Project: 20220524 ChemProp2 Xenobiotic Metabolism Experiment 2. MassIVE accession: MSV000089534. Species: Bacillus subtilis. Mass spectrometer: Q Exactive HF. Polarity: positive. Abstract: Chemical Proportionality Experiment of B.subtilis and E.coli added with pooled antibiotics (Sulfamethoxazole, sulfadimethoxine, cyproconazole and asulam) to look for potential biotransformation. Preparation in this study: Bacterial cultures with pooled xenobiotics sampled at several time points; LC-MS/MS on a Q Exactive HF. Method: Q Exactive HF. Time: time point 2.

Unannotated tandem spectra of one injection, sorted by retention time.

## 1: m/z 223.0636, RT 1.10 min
m/z	Rel. Int. [%]
223.064	44
209.012	18
207.951	10
207.105	15
207.034	11
196.114	15
195.092	100
180.081	57
120.082	10
91.058	28

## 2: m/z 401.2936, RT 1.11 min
m/z	Rel. Int. [%]
223.807	5
223.786	10
183.163	11
74.097	100

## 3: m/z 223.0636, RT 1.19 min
m/z	Rel. Int. [%]
223.064	64
219.975	55
219.949	27
209.012	18
207.104	18
195.091	100
180.081	58
91.058	18
73.047	19
57.071	15

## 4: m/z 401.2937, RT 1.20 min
m/z	Rel. Int. [%]
262.842	5
225.164	6
224.829	11
183.162	12
156.011	6
74.097	100

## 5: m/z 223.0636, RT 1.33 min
m/z	Rel. Int. [%]
223.064	65
219.812	100
209.013	22
207.105	15
207.034	19
195.092	76
180.081	59
91.058	38
73.047	20
57.070	17

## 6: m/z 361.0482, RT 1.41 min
m/z	Rel. Int. [%]
333.052	100
303.327	5
227.011	10
224.836	11
209.000	12
180.790	5
134.179	5
120.892	5

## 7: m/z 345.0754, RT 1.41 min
m/z	Rel. Int. [%]
345.075	6
335.091	83
317.080	100
299.068	5
237.958	5
224.843	7
224.822	9
91.968	4
84.960	10
56.034	4

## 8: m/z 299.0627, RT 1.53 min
m/z	Rel. Int. [%]
299.061	100
285.030	4
283.029	23
281.052	9
276.122	6
266.999	5
91.058	5
84.960	19

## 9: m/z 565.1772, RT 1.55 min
m/z	Rel. Int. [%]
537.181	17
519.167	10
517.765	5
369.057	22
359.072	100
341.061	34
303.315	5
235.021	5
204.998	5
70.066	6

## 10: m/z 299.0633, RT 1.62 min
m/z	Rel. Int. [%]
299.061	100
285.027	9
283.030	16
281.050	6
276.120	9
271.097	6
219.768	35
217.757	5
193.015	7
84.960	21

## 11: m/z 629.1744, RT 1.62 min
m/z	Rel. Int. [%]
601.176	19
583.163	4
369.055	26
359.072	100
341.061	28
323.051	5
272.003	5
235.019	4
224.861	5
204.997	3

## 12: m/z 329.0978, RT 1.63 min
m/z	Rel. Int. [%]
329.099	79
319.114	100
319.076	9
301.103	16
283.095	7
262.762	7
240.059	14
224.844	17
123.079	6
51.031	5

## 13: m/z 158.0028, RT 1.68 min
m/z	Rel. Int. [%]
148.018	3
130.065	6
125.003	100
113.060	4
106.992	22
97.008	35
78.998	9
72.081	5

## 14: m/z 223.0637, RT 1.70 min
m/z	Rel. Int. [%]
223.063	24
218.974	100
195.091	41
180.080	25
151.805	12
91.058	37
75.040	11

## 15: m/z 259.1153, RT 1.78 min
m/z	Rel. Int. [%]
259.115	100
241.097	5
222.190	10
211.086	11
182.084	3
146.060	4
120.080	3

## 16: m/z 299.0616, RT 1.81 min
m/z	Rel. Int. [%]
299.061	100
285.028	8
283.030	25
281.051	11
210.233	6
50.073	6

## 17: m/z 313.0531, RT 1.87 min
m/z	Rel. Int. [%]
303.069	100
285.058	59
273.075	14
255.065	72
249.163	5
237.055	12
220.224	30
220.197	8
84.960	11
61.918	5

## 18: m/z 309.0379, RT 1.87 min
m/z	Rel. Int. [%]
309.038	100
279.046	30
261.034	6
243.023	7
235.019	10
198.005	5
168.013	11
163.087	8
144.940	5
80.948	15

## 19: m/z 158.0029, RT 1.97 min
m/z	Rel. Int. [%]
148.019	3
130.106	3
130.065	5
125.003	100
113.060	4
106.992	24
97.008	37
87.100	3
78.997	9
72.081	4

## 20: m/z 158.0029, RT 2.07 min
m/z	Rel. Int. [%]
148.018	3
130.065	6
125.003	100
113.060	4
106.992	21
97.008	36
78.997	9
72.081	5

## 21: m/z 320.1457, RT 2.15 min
m/z	Rel. Int. [%]
315.139	64
297.129	100
287.145	36
279.120	8
269.136	23
251.125	15
236.115	6
224.848	10
224.825	7
193.133	25

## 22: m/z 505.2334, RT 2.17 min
m/z	Rel. Int. [%]
336.123	5
331.117	44
313.107	100
303.122	26
295.095	11
285.112	41
267.102	6
221.216	5
102.971	10
84.960	67

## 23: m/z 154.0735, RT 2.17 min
m/z	Rel. Int. [%]
154.074	95
152.065	12
136.076	6
136.039	14
126.079	9
124.034	6
112.059	9
112.027	10
70.066	100
56.965	19

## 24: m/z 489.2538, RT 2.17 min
m/z	Rel. Int. [%]
479.272	11
315.140	66
297.130	100
287.145	28
279.120	9
269.133	11
254.124	5
251.123	5
224.854	9
193.133	17

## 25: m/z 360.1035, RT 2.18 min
m/z	Rel. Int. [%]
337.087	100
309.092	18
291.081	14
229.154	12
224.837	11
224.002	18
196.008	11
193.133	24
169.076	13
70.066	50

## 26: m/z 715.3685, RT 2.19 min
m/z	Rel. Int. [%]
331.117	52
313.148	3
313.106	100
303.344	5
303.313	3
303.125	18
295.098	9
285.111	24
102.970	4
84.960	34

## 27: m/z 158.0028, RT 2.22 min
m/z	Rel. Int. [%]
148.019	3
130.065	6
125.003	100
113.060	3
106.992	23
97.008	38
78.998	9
72.081	5

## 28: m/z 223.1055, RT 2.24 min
m/z	Rel. Int. [%]
223.104	100
129.959	46
91.058	66
86.076	50

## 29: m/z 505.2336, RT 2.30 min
m/z	Rel. Int. [%]
399.076	5
331.117	42
313.106	100
303.122	20
295.097	11
285.111	35
267.103	7
224.844	13
102.971	7
84.960	70

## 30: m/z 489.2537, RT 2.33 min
m/z	Rel. Int. [%]
479.270	10
428.453	6
315.140	78
297.129	100
287.147	23
279.120	10
269.135	16
224.853	11
224.831	6
193.133	20

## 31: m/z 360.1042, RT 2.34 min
m/z	Rel. Int. [%]
337.087	100
309.092	23
307.075	14
291.082	13
229.154	23
224.835	17
193.134	19
169.076	13
137.070	11
70.066	40

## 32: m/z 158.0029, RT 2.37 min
m/z	Rel. Int. [%]
148.018	3
130.065	3
125.003	100
113.060	4
106.992	23
97.008	37
78.998	9
72.081	5

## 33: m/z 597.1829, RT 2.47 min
m/z	Rel. Int. [%]
569.187	7
371.071	24
353.059	8
343.077	100
335.878	4
325.065	7
303.310	4
218.245	37
93.992	5
54.058	4

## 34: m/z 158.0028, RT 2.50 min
m/z	Rel. Int. [%]
148.018	4
130.065	31
125.003	100
113.060	4
106.992	23
97.008	35
78.998	10
72.081	3

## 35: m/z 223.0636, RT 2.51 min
m/z	Rel. Int. [%]
223.064	100
195.092	80

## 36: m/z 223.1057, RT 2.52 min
m/z	Rel. Int. [%]
156.866	99
73.048	100

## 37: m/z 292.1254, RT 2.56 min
m/z	Rel. Int. [%]
292.126	31
220.101	36
157.015	6
125.015	19
122.922	6
122.902	5
112.928	5
76.090	6
74.097	15
70.041	100

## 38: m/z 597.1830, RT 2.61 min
m/z	Rel. Int. [%]
569.187	11
371.071	6
353.061	13
343.076	100
297.073	2
288.071	2
217.903	8

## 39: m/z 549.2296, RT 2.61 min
m/z	Rel. Int. [%]
549.228	100
531.217	23
513.205	7
503.223	8
485.211	13
457.218	6
323.118	12
305.107	6
277.113	4
61.024	4

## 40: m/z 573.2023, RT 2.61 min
m/z	Rel. Int. [%]
347.091	9
329.080	33
324.102	2
319.096	54
303.335	2
301.125	3
301.086	100
283.074	7
218.063	18
84.960	2

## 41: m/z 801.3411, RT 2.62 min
m/z	Rel. Int. [%]
331.113	40
321.129	14
313.103	100
303.319	7
303.119	35
219.188	11
219.162	40
191.873	6
158.005	6
75.913	6

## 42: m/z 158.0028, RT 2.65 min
m/z	Rel. Int. [%]
148.018	4
130.065	4
125.003	100
113.060	4
106.992	23
97.008	35
78.997	10
72.081	4

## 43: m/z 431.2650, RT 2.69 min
m/z	Rel. Int. [%]
399.175	12
372.673	6
312.168	8
224.920	13
213.073	5
149.165	5
74.097	100
57.071	11

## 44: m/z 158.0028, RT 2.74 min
m/z	Rel. Int. [%]
148.018	4
130.065	4
125.003	100
113.060	4
106.992	21
97.008	38
78.997	9
72.081	4

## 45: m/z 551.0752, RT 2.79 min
m/z	Rel. Int. [%]
389.084	11
298.023	100
224.863	10
201.991	74
186.904	4
97.896	4
71.983	7
62.983	5

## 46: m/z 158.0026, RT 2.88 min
m/z	Rel. Int. [%]
148.018	5
125.003	100
113.060	4
106.992	22
97.008	37
78.998	9
72.081	4

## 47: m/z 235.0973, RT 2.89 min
m/z	Rel. Int. [%]
235.098	100
203.247	3
179.106	9
57.070	9
51.029	2

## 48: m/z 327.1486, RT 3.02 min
m/z	Rel. Int. [%]
303.338	7
98.985	6
74.911	5
74.097	100
57.071	12

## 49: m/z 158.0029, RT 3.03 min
m/z	Rel. Int. [%]
148.019	3
125.003	100
113.060	3
106.992	23
97.008	35
78.998	8
72.081	4

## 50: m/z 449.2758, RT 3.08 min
m/z	Rel. Int. [%]
362.856	3
115.087	13
99.085	3
74.097	100
70.066	49
57.070	11

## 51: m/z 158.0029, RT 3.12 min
m/z	Rel. Int. [%]
148.018	4
125.003	100
113.060	5
106.992	24
97.008	36
78.998	10
72.081	4

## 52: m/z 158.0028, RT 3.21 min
m/z	Rel. Int. [%]
148.018	4
130.065	2
125.003	100
113.060	5
106.992	22
97.008	34
78.998	9
72.081	4

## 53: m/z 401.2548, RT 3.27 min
m/z	Rel. Int. [%]
359.107	10
303.323	6
74.097	100
57.070	7

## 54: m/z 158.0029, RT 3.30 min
m/z	Rel. Int. [%]
148.018	4
125.003	100
113.060	4
106.992	23
97.008	36
78.998	9
72.081	4

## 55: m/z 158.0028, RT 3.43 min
m/z	Rel. Int. [%]
148.019	4
125.003	100
113.060	4
106.992	24
97.008	36
78.998	10
72.081	4

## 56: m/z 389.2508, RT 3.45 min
m/z	Rel. Int. [%]
389.251	100
242.938	3
130.065	5
94.001	4

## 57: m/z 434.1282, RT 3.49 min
m/z	Rel. Int. [%]
434.128	66
305.115	69
304.107	14
288.113	3
276.113	3
273.126	100
272.118	20
257.095	3

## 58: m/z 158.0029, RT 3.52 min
m/z	Rel. Int. [%]
148.018	4
125.003	100
113.060	4
106.992	24
97.008	39
78.998	9
72.081	4

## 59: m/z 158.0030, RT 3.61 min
m/z	Rel. Int. [%]
148.018	4
125.003	100
113.060	4
106.992	24
97.008	36
78.998	10
72.081	5

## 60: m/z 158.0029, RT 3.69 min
m/z	Rel. Int. [%]
148.019	4
125.003	100
113.060	5
106.992	24
97.008	36
78.997	7
72.081	5

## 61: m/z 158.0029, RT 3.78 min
m/z	Rel. Int. [%]
148.018	4
125.003	100
113.060	4
106.992	23
97.008	37
78.998	10
72.081	4

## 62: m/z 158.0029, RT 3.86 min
m/z	Rel. Int. [%]
148.018	4
125.003	100
113.060	4
106.992	21
97.008	36
78.998	8
72.081	4

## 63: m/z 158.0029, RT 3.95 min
m/z	Rel. Int. [%]
148.019	5
125.003	100
113.060	5
106.992	23
97.008	37
78.998	9
72.081	4

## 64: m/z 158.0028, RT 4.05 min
m/z	Rel. Int. [%]
148.019	4
125.003	100
113.060	4
106.992	24
97.008	36
78.998	9
72.081	4

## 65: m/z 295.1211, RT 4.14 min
m/z	Rel. Int. [%]
295.121	21
141.995	4
140.991	5
128.016	76
127.012	100
71.044	12
71.038	6
70.041	83
69.070	4

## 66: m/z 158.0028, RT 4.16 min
m/z	Rel. Int. [%]
148.018	4
125.003	100
113.060	4
106.992	22
97.008	36
78.998	10
72.081	6

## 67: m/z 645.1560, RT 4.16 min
m/z	Rel. Int. [%]
645.155	100
423.075	31
395.067	6
372.053	86
200.994	7
149.972	29
143.862	6
125.015	6
67.883	6

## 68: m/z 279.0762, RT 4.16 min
m/z	Rel. Int. [%]
279.074	55
251.112	4
251.081	100
233.070	50
230.080	2
219.056	4
205.076	46
133.064	3
80.948	4

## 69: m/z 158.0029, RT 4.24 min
m/z	Rel. Int. [%]
148.018	4
125.003	100
113.060	5
106.992	25
97.008	37
78.997	9
72.081	4

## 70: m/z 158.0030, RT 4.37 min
m/z	Rel. Int. [%]
148.018	4
125.003	100
113.060	4
106.992	25
102.092	16
97.008	38
78.998	9
72.081	5
57.070	7

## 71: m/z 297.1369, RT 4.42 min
m/z	Rel. Int. [%]
297.137	15
283.030	5
245.272	3
168.047	7
156.047	5
128.016	67
127.012	86
71.044	14
71.037	7
70.041	100

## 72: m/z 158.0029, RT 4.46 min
m/z	Rel. Int. [%]
148.018	4
125.003	100
113.060	4
106.992	20
102.092	5
97.008	35
78.997	8
72.081	4
57.071	2

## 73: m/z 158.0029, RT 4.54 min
m/z	Rel. Int. [%]
148.018	4
125.003	100
113.060	4
106.992	22
102.092	4
97.008	37
78.998	8
72.081	5

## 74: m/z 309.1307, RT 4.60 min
m/z	Rel. Int. [%]
309.130	100
303.321	7
287.134	6
217.983	18
217.957	53
178.080	6
165.861	7
98.108	7
80.948	14

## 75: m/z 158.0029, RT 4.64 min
m/z	Rel. Int. [%]
148.019	4
125.003	100
113.060	6
106.992	20
102.092	3
97.008	34
78.998	9
72.081	6

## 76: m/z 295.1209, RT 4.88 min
m/z	Rel. Int. [%]
295.121	11
128.016	11
127.012	15
71.044	16
71.038	8
70.041	100

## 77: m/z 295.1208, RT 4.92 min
m/z	Rel. Int. [%]
129.019	5
128.016	14
127.012	12
71.044	26
71.038	13
70.041	100

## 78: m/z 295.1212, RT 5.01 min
m/z	Rel. Int. [%]
295.120	7
224.833	3
128.016	13
127.013	15
71.044	16
71.038	9
70.041	100

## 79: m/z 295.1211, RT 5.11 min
m/z	Rel. Int. [%]
295.120	4
261.032	3
224.851	5
224.831	5
143.166	3
128.016	8
127.012	13
71.044	16
71.037	8
70.041	100

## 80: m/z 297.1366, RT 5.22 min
m/z	Rel. Int. [%]
297.137	7
128.016	8
127.012	10
71.044	15
71.038	8
70.041	100

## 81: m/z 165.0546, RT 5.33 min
m/z	Rel. Int. [%]
165.055	100
150.031	14
135.044	2
124.087	1
122.036	7
107.060	1
107.049	2
107.013	1
95.049	1
79.055	3

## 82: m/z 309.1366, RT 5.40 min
m/z	Rel. Int. [%]
309.137	18
220.899	11
213.055	7
141.994	3
128.016	10
127.012	16
123.024	51
71.044	10
71.038	7
70.041	100

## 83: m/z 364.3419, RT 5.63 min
m/z	Rel. Int. [%]
354.986	6
329.152	6
298.820	6
224.855	12
177.915	6
74.097	100
67.047	6
57.070	12

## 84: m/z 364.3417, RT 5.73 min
m/z	Rel. Int. [%]
89.060	6
74.097	100
67.985	4
57.070	11

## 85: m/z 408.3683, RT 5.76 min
m/z	Rel. Int. [%]
405.340	4
329.822	5
303.337	6
272.131	4
74.097	100
57.070	14

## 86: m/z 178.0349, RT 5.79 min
m/z	Rel. Int. [%]
171.014	100
155.019	44
153.135	5
153.003	11
148.045	5
119.049	7
88.022	34

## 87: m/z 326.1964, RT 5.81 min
m/z	Rel. Int. [%]
303.180	24
237.097	41
221.102	14
219.086	3
194.030	3
171.014	100
155.019	20
153.003	12

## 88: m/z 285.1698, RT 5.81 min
m/z	Rel. Int. [%]
237.097	17
221.102	5
194.030	3
171.014	100
155.019	22
153.003	9
149.018	3

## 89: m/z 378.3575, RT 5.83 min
m/z	Rel. Int. [%]
342.067	3
307.110	3
303.335	4
283.150	3
218.154	28
218.129	4
74.097	100
57.070	12

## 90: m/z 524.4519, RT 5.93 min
m/z	Rel. Int. [%]
509.167	6
475.500	5
397.872	5
325.351	5
243.919	5
223.014	13
96.951	5
74.097	100
68.995	6

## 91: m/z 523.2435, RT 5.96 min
m/z	Rel. Int. [%]
293.765	18
218.312	100
218.284	82
173.499	18
114.656	16
95.850	16
78.803	18
76.078	17

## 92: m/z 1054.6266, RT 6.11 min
m/z	Rel. Int. [%]
1054.627	100
1036.615	22
712.451	13
711.448	9
672.460	8
370.145	6
369.141	6
366.256	6
365.252	10
286.115	7

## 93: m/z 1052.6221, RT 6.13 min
m/z	Rel. Int. [%]
1052.620	100
1034.611	24
710.443	27
670.447	15
498.267	11
453.243	9
369.138	17
365.253	19
289.150	13
286.114	10

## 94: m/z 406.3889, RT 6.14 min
m/z	Rel. Int. [%]
303.327	3
279.804	4
256.863	4
220.210	24
174.837	3
74.097	100
59.010	3
57.071	12
50.034	3

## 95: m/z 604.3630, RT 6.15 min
m/z	Rel. Int. [%]
263.127	5
224.910	4
224.887	4
133.065	10
119.086	67
111.044	3
80.948	3
74.097	100
69.034	3
57.070	12

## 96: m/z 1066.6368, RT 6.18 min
m/z	Rel. Int. [%]
1066.637	100
1048.627	28
724.459	26
684.466	13
498.265	11
453.244	11
369.139	17
365.252	18
289.149	12
286.113	12

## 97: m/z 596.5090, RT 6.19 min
m/z	Rel. Int. [%]
303.327	7
218.201	38
96.090	3
96.083	3
74.097	100
57.071	10

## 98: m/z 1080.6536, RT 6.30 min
m/z	Rel. Int. [%]
1080.655	100
1062.647	25
738.475	21
698.480	15
498.267	15
453.248	9
369.140	16
365.253	19
289.150	11
286.114	13

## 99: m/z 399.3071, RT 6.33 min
m/z	Rel. Int. [%]
399.308	100
269.951	5
224.895	12
159.064	9
158.060	12

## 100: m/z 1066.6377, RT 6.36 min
m/z	Rel. Int. [%]
1066.638	100
1048.633	25
738.476	15
724.457	12
698.471	9
498.264	12
453.242	9
365.251	16
355.122	10
286.112	13
